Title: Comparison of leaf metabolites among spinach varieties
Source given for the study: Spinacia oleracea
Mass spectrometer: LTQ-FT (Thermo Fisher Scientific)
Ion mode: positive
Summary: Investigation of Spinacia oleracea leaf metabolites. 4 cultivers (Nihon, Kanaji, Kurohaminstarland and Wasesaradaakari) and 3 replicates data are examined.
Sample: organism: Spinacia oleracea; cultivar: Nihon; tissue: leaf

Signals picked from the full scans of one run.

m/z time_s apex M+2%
666.603 2705 4.9e3 -
379.038 2707 3.2e4 -
266.232 2707 2.3e4 -
142.097 2707 1.4e4 -
249.206 2707 1.2e4 -
405.209 2707 6.6e3 -
380.036 2707 6.0e3 -
541.281 2709 3.2e4 -
787.622 2709 7.9e3 -
811.351 2709 3.6e3 -
539.617 2711 9.7e3 -
610.268 2711 4.1e3 -
811.919 2713 2.1e4 -
188.019 2713 9.2e3 -
377.041 2719 3.8e4 -
734.540 2719 4.7e3 -
304.636 2719 3.7e3 -
415.197 2721 9.9e3 -
786.632 2721 8.8e3 -
666.604 2721 4.5e3 -
810.399 2723 2.2e4 -
142.097 2723 1.3e4 -
470.357 2725 1.3e4 -
810.933 2725 7.5e3 -
660.423 2727 1.7e4 -
539.626 2727 9.7e3 -
380.023 2727 5.2e3 -
810.448 2734 4.9e3 -
1495.737 2736 1.1e4 -
345.282 2736 8.0e3 -
1105.667 2738 6.6e3 -
601.425 2740 4.3e4 -
583.414 2740 1.7e4 -
188.020 2740 7.8e3 -
788.573 2740 4.8e3 -
1255.525 2742 4.0e3 -
377.041 2746 4.0e4 -
376.042 2746 2.2e4 -
811.382 2746 6.6e3 -
786.584 2748 1.5e4 -
188.019 2748 8.2e3 -
1253.529 2748 7.9e3 -
734.543 2748 4.5e3 -
376.033 2750 3.3e4 -
810.433 2750 9.2e3 -
1141.659 2750 8.4e3 -
818.411 2750 7.3e3 -
540.932 2756 4.6e3 -
394.323 2760 8.4e3 -
811.436 2760 4.6e3 -
469.353 2762 3.3e4 -
393.302 2762 5.9e3 -
853.564 2762 5.9e3 -
541.289 2764 5.9e3 -
304.643 2766 6.5e3 -
304.637 2766 5.3e3 -
391.284 2766 5.1e3 -
810.399 2768 2.2e4 -
266.232 2768 1.9e4 -
142.097 2768 1.3e4 -
570.826 2768 9.1e3 -
676.418 2770 1.2e4 -
610.267 2770 6.8e3 -
1124.617 2770 5.0e3 -
812.418 2772 8.0e3 -
236.184 2774 3.7e4 -
761.604 2774 6.2e3 -
1118.657 2774 3.8e3 -
540.620 2776 7.1e3 -
810.950 2778 4.3e3 -
540.599 2780 8.1e3 -
377.046 2782 4.3e3 -
379.038 2784 3.3e4 -
1495.727 2786 9.1e3 -
540.934 2786 6.3e3 -
1071.570 2788 1.0e4 -
188.020 2788 5.5e3 -
612.289 2790 6.9e3 -
788.592 2790 6.5e3 -
810.448 2790 5.5e3 -
601.426 2794 3.6e3 -
382.029 2795 1.0e4 -
142.097 2795 8.7e3 -
236.184 2797 3.9e4 -
266.232 2797 1.9e4 -
189.018 2797 6.2e3 -
811.438 2797 4.5e3 -
188.019 2799 8.3e3 -
717.540 2799 6.6e3 -
761.618 2799 6.5e3 -
143.117 2799 6.4e3 -
377.036 2799 4.2e3 -
188.019 2805 5.0e3 -
142.097 2807 1.4e4 -
601.425 2809 2.9e4 -
583.415 2809 1.4e4 -
266.232 2811 1.3e4 -
761.572 2811 1.1e4 -
1123.712 2813 4.8e3 -
327.271 2815 1.1e4 -
1254.534 2815 5.9e3 -
635.430 2817 1.5e4 -
1125.605 2817 4.7e3 -
609.264 2819 2.5e4 -
376.031 2819 2.1e4 -
378.030 2819 1.9e4 -
188.019 2819 1.1e4 -
760.525 2819 8.9e3 -
786.536 2819 5.6e3 -
358.267 2819 4.6e3 -
379.038 2821 3.6e4 -
469.354 2821 2.3e4 -
142.097 2823 1.0e4 -
1066.640 2823 5.7e3 -
235.182 2825 1.9e4 -
722.505 2825 8.7e3 -
266.232 2827 1.7e4 -
774.565 2827 1.1e4 -
280.248 2827 8.4e3 -
789.610 2827 7.5e3 -
540.934 2827 6.9e3 -
380.796 2827 6.3e3 -
610.304 2827 4.5e3 -
787.589 2829 1.4e4 -
810.433 2829 9.8e3 -
541.616 2831 1.1e4 -
540.620 2832 8.4e3 -
1124.620 2832 7.8e3 -
1126.689 2832 6.0e3 -
304.637 2832 4.7e3 -
1369.861 2838 1.7e4 -
279.159 2838 1.5e4 -
188.019 2838 9.6e3 -
143.118 2838 8.9e3 -
768.553 2840 6.6e3 -
236.184 2842 3.5e4 -
470.357 2842 1.0e4 -
358.262 2842 9.9e3 -
852.560 2842 6.2e3 -
540.930 2842 5.3e3 -
376.042 2844 2.3e4 -
541.616 2844 9.3e3 -
812.419 2844 7.6e3 -
678.479 2844 7.4e3 -
760.527 2844 6.4e3 -
810.950 2848 3.3e3 -
377.041 2850 4.3e4 -
380.788 2850 4.0e3 -
810.487 2850 3.0e3 -
1133.741 2852 6.7e3 -
304.645 2852 4.7e3 -
188.019 2854 7.9e3 -
394.319 2854 6.9e3 -
236.184 2856 3.6e4 -
658.408 2856 1.6e4 -
380.296 2856 1.3e4 -
1083.685 2856 7.4e3 -
810.432 2858 1.1e4 -
763.594 2858 1.0e4 -
1477.106 2858 6.1e3 -
266.232 2862 1.4e4 -
636.434 2862 3.5e3 -
380.287 2864 9.5e3 -
570.827 2864 7.6e3 -
380.284 2867 9.5e3 -
380.042 2867 5.7e3 -
617.420 2869 1.7e4 -
601.425 2869 1.7e4 -
1072.869 2871 6.5e3 -
1476.101 2871 5.9e3 -
376.031 2873 1.6e4 -
142.097 2873 9.8e3 -
1368.858 2875 2.3e4 -
761.557 2875 2.3e4 -
380.294 2875 1.7e4 -
1370.865 2875 1.1e4 -
394.309 2875 1.1e4 -
540.600 2875 7.5e3 -
612.290 2875 6.1e3 -
143.118 2879 8.2e3 -
540.620 2883 7.3e3 -
610.268 2883 6.7e3 -
327.271 2887 1.1e4 -
188.019 2887 6.6e3 -
760.614 2889 1.6e4 -
236.184 2893 3.5e4 -
379.038 2893 3.1e4 -
553.596 2893 9.8e3 -
810.433 2893 8.7e3 -
783.572 2895 8.9e3 -
394.318 2897 7.4e3 -
1123.744 2897 3.7e3 -
143.118 2903 7.9e3 -
345.282 2903 6.0e3 -
1254.534 2903 5.9e3 -
188.019 2907 8.0e3 -
812.418 2911 6.1e3 -
1067.572 2913 1.4e4 -
1066.235 2913 1.1e4 -
142.097 2913 7.7e3 -
788.574 2915 4.1e3 -
236.184 2917 3.5e4 -
810.399 2917 1.4e4 -
266.232 2919 1.4e4 -
760.527 2919 6.7e3 -
540.955 2919 6.2e3 -
378.046 2919 5.2e3 -
304.637 2919 4.1e3 -
1253.527 2921 9.0e3 -
470.357 2921 7.3e3 -
617.420 2923 7.6e3 -
380.301 2923 6.6e3 -
810.935 2923 4.9e3 -
551.351 2925 1.3e4 -
188.019 2925 7.4e3 -
540.934 2927 6.5e3 -
380.297 2929 9.5e3 -
788.570 2931 4.5e3 -
378.029 2933 7.6e3 -
1101.635 2933 4.9e3 -
188.019 2935 7.1e3 -
1139.586 2937 4.5e3 -
541.616 2939 9.8e3 -
380.301 2939 5.7e3 -
189.018 2941 6.8e3 -
345.282 2941 5.7e3 -
540.600 2943 6.5e3 -
541.281 2947 2.0e4 -
409.274 2947 1.4e4 -
609.264 2949 2.2e4 -
376.031 2949 1.7e4 -
1103.703 2949 1.2e4 -
551.853 2949 1.0e4 -
650.439 2949 9.4e3 -
249.206 2949 8.1e3 -
540.955 2949 5.8e3 -
760.527 2954 6.2e3 -
541.281 2956 1.8e4 -
1254.536 2956 7.3e3 -
834.541 2956 5.6e3 -
612.289 2956 5.0e3 -
236.184 2958 3.5e4 -
1141.659 2958 1.5e4 -
762.559 2960 6.3e3 -
727.363 2962 6.7e3 -
143.118 2962 6.4e3 -
236.180 2962 3.5e3 -
1101.638 2966 3.6e3 -
1043.654 2968 1.1e4 -
607.248 2968 3.3e3 -
188.019 2970 7.9e3 -
394.316 2970 7.0e3 -
377.046 2970 4.6e3 -
1114.728 2972 7.9e3 -
189.015 2972 3.1e3 -
377.033 2976 3.9e3 -
236.184 2978 4.2e4 -
787.589 2980 5.6e3 -
266.232 2982 1.4e4 -
606.252 2982 9.1e3 -
1139.652 2984 4.1e4 -
615.404 2984 1.7e4 -
726.360 2984 1.7e4 -
599.409 2984 1.3e4 -
249.206 2984 7.2e3 -
394.321 2984 5.7e3 -
811.382 2984 3.9e3 -
142.097 2984 3.6e3 -
616.407 2986 1.1e4 -
380.294 2986 1.1e4 -
782.569 2988 2.4e4 -
570.827 2988 1.4e4 -
1072.871 2988 7.2e3 -
189.019 2988 3.1e3 -
583.415 2990 1.9e4 -
380.287 2990 6.0e3 -
1102.700 2992 3.4e4 -
394.306 2992 6.7e3 -
1066.640 2994 1.6e4 -
1044.658 2994 7.9e3 -
1286.170 2994 6.7e3 -
761.573 2996 1.9e4 -
762.561 2996 4.4e3 -
762.608 2996 3.1e3 -
800.581 2998 1.5e4 -
608.268 3000 2.0e4 -
402.811 3002 9.0e3 -
380.796 3006 6.5e3 -
380.042 3006 4.3e3 -
540.934 3006 3.3e3 -
470.357 3010 8.2e3 -
619.436 3012 4.0e4 -
617.420 3012 1.7e4 -
391.284 3012 1.3e4 -
1133.742 3012 1.0e4 -
359.139 3012 9.6e3 -
380.301 3012 6.1e3 -
271.188 3012 5.6e3 -
609.244 3012 5.3e3 -
379.038 3014 3.8e4 -
1140.656 3014 3.0e4 -
605.249 3014 2.3e4 -
601.426 3014 1.1e4 -
658.510 3014 8.0e3 -
304.636 3014 5.7e3 -
236.179 3014 5.3e3 -
1105.668 3016 2.7e4 -
1065.637 3016 2.4e4 -
970.611 3016 1.0e4 -
1083.686 3018 1.7e4 -
380.296 3020 7.4e3 -
304.645 3020 5.5e3 -
1288.174 3020 5.5e3 -
189.020 3020 4.1e3 -
379.038 3022 3.5e4 -
810.399 3024 1.3e4 -
380.294 3024 1.2e4 -
801.584 3024 7.7e3 -
561.842 3024 6.7e3 -
249.206 3024 6.2e3 -
1060.681 3026 1.9e4 -
188.019 3026 1.1e4 -
1253.530 3026 9.3e3 -
742.509 3026 9.1e3 -
1114.726 3026 8.1e3 -
1044.658 3026 7.4e3 -
760.570 3028 2.1e4 -
1121.640 3028 8.4e3 -
1072.870 3028 7.7e3 -
379.038 3032 4.0e4 -
378.041 3032 2.4e4 -
726.479 3032 1.0e4 -
1107.674 3032 7.4e3 -
742.554 3032 6.6e3 -
810.935 3032 5.1e3 -
1123.741 3034 5.3e3 -
304.636 3036 7.1e3 -
645.585 3036 4.7e3 -
615.404 3038 9.4e3 -
249.206 3040 5.6e3 -
380.294 3042 9.3e3 -
1118.657 3042 7.1e3 -
526.431 3042 6.7e3 -
1120.729 3046 1.7e4 -
266.232 3046 1.6e4 -
1061.684 3046 1.2e4 -
188.019 3046 1.1e4 -
1044.659 3048 8.5e3 -
606.252 3048 7.4e3 -
380.041 3048 7.1e3 -
1139.588 3048 5.0e3 -
379.032 3048 4.0e3 -
601.425 3052 3.0e4 -
583.414 3052 1.2e4 -
1100.712 3054 2.1e4 -
599.410 3054 1.8e4 -
635.430 3054 1.1e4 -
377.033 3054 4.7e3 -
1101.636 3054 4.0e3 -
1254.536 3056 4.8e3 -
394.316 3058 7.1e3 -
553.261 3060 2.3e4 -
683.074 3060 1.7e4 -
188.019 3060 1.3e4 -
304.637 3060 9.2e3 -
189.018 3060 6.8e3 -
570.325 3062 1.7e4 -
266.232 3062 1.5e4 -
761.618 3064 4.5e3 -
540.934 3064 4.4e3 -
968.595 3068 1.1e4 -
482.405 3068 8.6e3 -
609.264 3070 3.8e4 -
402.810 3070 1.7e4 -
609.300 3070 1.5e4 -
304.641 3070 1.5e4 -
601.425 3072 3.1e4 -
382.029 3072 1.8e4 -
810.934 3072 6.5e3 -
610.211 3072 4.8e3 -
189.020 3072 4.0e3 -
619.437 3074 4.1e4 -
704.210 3074 1.4e4 -
336.326 3074 1.1e4 -
713.575 3074 5.9e3 -
607.246 3074 3.7e3 -
403.312 3076 1.0e4 -
716.230 3076 8.4e3 -
617.420 3078 4.1e4 -
376.042 3078 2.9e4 -
599.410 3078 1.5e4 -
1043.655 3078 1.2e4 -
359.139 3078 9.7e3 -
810.901 3078 9.4e3 -
984.854 3078 8.7e3 -
1123.745 3078 4.9e3 -
703.213 3080 1.8e4 -
304.646 3080 6.3e3 -
643.564 3080 4.2e3 -
609.263 3082 3.3e4 -
